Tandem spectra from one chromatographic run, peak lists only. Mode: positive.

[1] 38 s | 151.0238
128.021 20
112.008 6
110.009 67
105.002 6
100.024 5
96.991 6
86.993 24
83.014 7
82.014 25
70.979 11
69.984 21
68.982 100
68.016 7
66.019 29

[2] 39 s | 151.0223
129.021 5
128.019 26
112.006 5
111.011 8
110.010 49
96.989 8
88.994 5
86.993 28
82.013 26
70.979 13
69.983 8
68.982 100
67.019 5
66.019 26

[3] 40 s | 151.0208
129.020 5
128.020 27
112.006 6
111.010 8
110.008 48
105.001 7
96.988 12
87.993 4
86.993 26
82.013 21
70.981 9
69.983 11
68.982 100
66.019 30

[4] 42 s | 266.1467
218.990 34
202.969 28
201.974 27
200.977 64
184.961 23
183.965 24
182.962 100
154.964 20
140.970 12
138.970 34
122.071 19
104.106 76
87.042 20
81.031 12

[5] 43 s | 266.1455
218.984 30
202.973 18
201.972 32
200.974 73
184.961 21
183.969 25
182.964 53
154.968 22
138.971 16
126.970 24
122.073 18
104.106 100
99.041 15
85.027 28

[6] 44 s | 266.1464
220.981 12
218.984 21
201.979 10
200.970 26
184.964 9
183.965 12
182.961 29
138.968 17
122.072 11
104.107 100
99.044 13
87.043 25
85.027 10
73.030 16

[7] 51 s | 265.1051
248.092 31
247.110 11
222.127 9
221.127 37
219.113 13
203.117 23
176.106 21
151.093 18
150.092 100
132.081 20
104.106 16
88.037 8
72.045 18
69.028 9

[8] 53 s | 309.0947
293.085 15
292.084 28
291.097 23
266.115 8
265.119 33
263.099 16
220.095 20
195.081 18
194.084 100
176.082 8
148.070 10
130.053 10
104.074 8
72.044 35

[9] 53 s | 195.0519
176.070 9
150.087 7
149.059 22
122.069 8
121.066 100
107.049 11
105.069 11
103.055 24
93.070 46
91.054 64
81.069 30
81.034 11
79.051 10
77.039 32

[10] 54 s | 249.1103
233.100 5
232.097 28
231.116 9
206.135 5
205.138 18
203.120 7
187.126 4
161.123 4
160.113 29
150.092 4
135.099 11
134.096 100
132.083 5
72.045 15

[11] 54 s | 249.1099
233.100 5
232.097 29
231.112 9
206.139 4
205.134 18
203.118 16
187.121 6
160.113 27
150.089 3
135.100 12
134.097 100
119.082 3
93.068 3
72.045 14

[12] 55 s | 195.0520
176.070 17
149.058 25
130.067 8
122.068 8
121.065 100
105.070 9
103.053 32
95.048 9
93.070 33
91.055 48
81.068 17
81.033 14
79.056 7
77.038 52

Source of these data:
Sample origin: Eremophila spathulata
Acquired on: micrOTOF-Q II
Sample: setting: eremean; material: leaf extract; phylogenetic clade: h11
Study: Plant tribe Myoporeae: 291 species and subspecies
Keywords: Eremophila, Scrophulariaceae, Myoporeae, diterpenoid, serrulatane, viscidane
